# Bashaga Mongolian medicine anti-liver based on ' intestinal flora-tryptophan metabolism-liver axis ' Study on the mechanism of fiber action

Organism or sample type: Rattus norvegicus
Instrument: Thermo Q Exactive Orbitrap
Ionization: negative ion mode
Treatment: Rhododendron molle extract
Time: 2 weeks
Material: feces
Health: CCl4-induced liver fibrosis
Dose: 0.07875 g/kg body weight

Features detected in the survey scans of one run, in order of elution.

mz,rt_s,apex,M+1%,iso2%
397.168,292,1.7e5,-,-
333.207,292,1.5e5,-,-
612.315,292,8.7e4,-,-
417.230,292,5.7e4,-,-
409.172,294,5.5e5,-,-
552.318,294,3.2e5,-,-
553.211,294,2.9e5,-,-
185.865,294,1.6e5,-,-
535.364,294,1.5e5,-,-
593.334,294,1.3e5,-,-
287.791,294,1.3e5,-,-
520.336,294,1.1e5,-,-
283.134,294,1.1e5,-,-
559.348,294,1.0e5,-,-
339.218,294,7.7e4,-,-
497.222,294,7.7e4,-,-
524.305,294,7.0e4,-,-
441.286,294,6.0e4,-,-
568.122,294,5.9e4,-,-
517.317,296,5.4e5,-,-
224.803,296,2.8e5,-,-
226.801,296,2.1e5,-,-
537.237,296,1.9e5,-,-
260.772,296,1.8e5,-,-
369.137,296,1.4e5,-,-
582.282,296,1.3e5,-,-
361.202,296,1.3e5,-,-
397.260,296,9.1e4,-,-
385.169,296,8.5e4,-,-
299.165,296,7.6e4,-,-
207.931,296,6.8e4,-,-
129.054,296,5.7e4,-,-
362.875,296,5.7e4,-,-
354.237,296,5.6e4,-,-
253.144,299,3.9e5,20,-
443.256,299,2.7e5,29,26
391.249,299,1.4e5,-,-
469.317,299,7.6e4,-,-
395.207,299,7.5e4,-,-
813.551,299,6.2e4,-,-
415.234,299,5.5e4,-,-
539.304,301,4.0e5,33,-
523.273,301,2.0e5,-,-
293.139,301,2.0e5,-,-
470.276,301,1.2e5,-,-
492.259,301,1.1e5,-,-
228.160,301,1.1e5,-,-
420.130,301,1.1e5,-,-
549.253,301,1.0e5,-,-
279.160,301,8.1e4,-,-
352.221,301,7.8e4,-,-
467.301,301,7.3e4,-,-
472.245,301,6.4e4,-,-
538.346,301,6.1e4,-,-
431.280,301,5.7e4,-,-
285.207,303,3.9e5,-,-
323.153,303,2.5e5,-,-
429.264,303,2.5e5,-,-
611.345,303,1.8e5,40,-
433.296,303,1.1e5,-,-
331.156,303,1.0e5,-,-
303.109,303,8.9e4,-,-
219.845,303,8.5e4,-,-
381.264,303,6.7e4,-,-
527.358,303,6.1e4,-,-
529.320,303,6.0e4,-,-
211.946,303,5.3e4,-,-
661.489,303,4.6e4,-,-
249.997,303,3.4e4,-,-
466.233,305,1.9e5,-,-
320.886,305,8.0e4,-,-
538.292,305,7.2e4,-,-
149.912,305,6.5e4,-,-
495.278,305,6.5e4,-,-
558.313,305,5.9e4,-,-
221.842,305,5.9e4,-,-
215.880,305,5.1e4,-,-
154.932,305,4.7e4,-,-
205.839,305,3.9e4,-,-
299.082,307,2.1e5,-,-
431.243,307,2.0e5,41,-
164.926,307,1.1e5,-,-
498.250,307,1.0e5,-,-
385.238,309,5.7e5,27,-
471.242,309,2.7e5,-,-
449.185,309,2.7e5,-,-
272.056,309,2.4e5,-,-
225.055,309,1.9e5,-,-
307.119,309,1.9e5,-,-
255.822,309,1.2e5,-,-
489.247,309,9.4e4,-,-
511.236,309,6.2e4,-,-
497.349,312,5.0e5,-,-
526.321,312,5.0e5,-,-
553.320,312,3.8e5,37,-
225.926,312,3.1e5,-,-
209.948,312,2.9e5,20,-
327.181,312,2.9e5,-,-
395.153,312,2.3e5,-,-
443.241,312,1.9e5,-,-
222.874,312,1.8e5,-,-
385.205,312,1.6e5,-,-
139.872,312,1.4e5,-,-
376.216,312,1.4e5,-,-
188.894,312,1.2e5,-,-
213.916,312,7.6e4,-,-
227.128,312,7.4e4,-,-
507.276,312,7.2e4,-,-
241.144,312,7.0e4,-,-
181.917,312,7.0e4,-,-
166.891,312,5.8e4,-,-
291.786,312,5.3e4,-,-
120.898,312,4.9e4,-,-
216.876,314,5.7e5,-,-
243.899,314,5.5e5,-,-
457.283,314,4.7e5,-,-
195.905,314,3.9e5,-,-
191.854,314,3.2e5,-,-
124.890,314,3.2e5,-,-
170.883,314,3.1e5,-,-
554.348,314,2.9e5,-,-
186.897,314,2.8e5,-,-
245.894,314,2.6e5,-,-
145.861,314,2.4e5,-,-
315.109,314,1.9e5,-,-
224.871,314,1.5e5,-,-
221.118,314,1.4e5,-,-
158.977,314,1.3e5,-,-
469.226,314,1.3e5,-,-
459.311,314,1.3e5,-,-
224.826,314,1.1e5,-,-
222.829,314,1.1e5,-,-
159.878,314,1.1e5,-,-
636.246,314,1.1e5,-,-
353.103,314,1.0e5,-,-
455.242,314,1.0e5,-,-
212.884,314,9.1e4,-,-
161.875,314,8.6e4,-,-
103.919,314,8.1e4,-,-
193.815,314,7.9e4,-,-
239.903,314,7.1e4,-,-
188.861,314,6.9e4,-,-
321.904,314,6.8e4,-,-
203.844,314,6.4e4,-,-
146.922,314,5.3e4,-,-
266.764,314,4.9e4,-,-
259.816,314,4.3e4,-,-
591.318,316,5.0e5,41,-
357.174,316,2.4e5,-,-
208.936,316,2.2e5,-,-
201.801,316,1.9e5,-,-
321.207,316,1.6e5,-,-
542.317,316,1.2e5,-,-
483.206,316,1.1e5,-,-
357.265,316,8.6e4,-,-
226.869,316,7.2e4,-,-
415.213,316,6.0e4,-,-
337.239,316,4.9e4,-,-
521.258,318,3.0e5,-,-
495.296,318,1.9e5,-,-
656.330,318,1.9e5,-,-
615.316,318,1.5e5,-,-
457.258,318,7.4e4,-,-
294.183,318,6.8e4,-,-
190.858,318,5.9e4,-,-
302.067,320,4.6e5,-,-
498.290,320,4.5e5,-,-
555.331,320,3.5e5,34,-
255.160,320,2.2e5,-,-
285.126,320,1.4e5,-,-
640.234,320,1.3e5,-,-
583.292,320,1.2e5,-,-
651.411,320,9.6e4,-,-
510.315,320,8.4e4,-,-
633.272,320,8.1e4,-,-
207.102,323,5.6e5,-,-
164.835,323,5.1e5,-,-
520.327,323,2.9e5,26,61
251.092,323,2.8e5,-,-
572.320,323,2.1e5,36,-
317.066,323,1.9e5,-,-
243.160,323,1.5e5,-,-
179.107,323,1.5e5,-,-
623.207,323,1.3e5,-,-
158.846,323,9.7e4,-,-
383.223,323,9.3e4,-,-
373.169,323,9.1e4,-,-
149.993,323,8.4e4,-,-
181.071,323,8.2e4,-,-
401.233,323,7.8e4,-,-
392.229,323,6.6e4,-,-
399.184,325,5.4e5,19,-
190.928,325,3.2e5,-,-
224.803,325,2.4e5,-,-
402.312,325,1.0e5,-,-
617.299,325,9.7e4,-,-
166.832,325,7.1e4,-,-
307.155,325,5.6e4,-,-
393.265,325,4.0e4,-,-
128.009,327,3.3e5,-,-
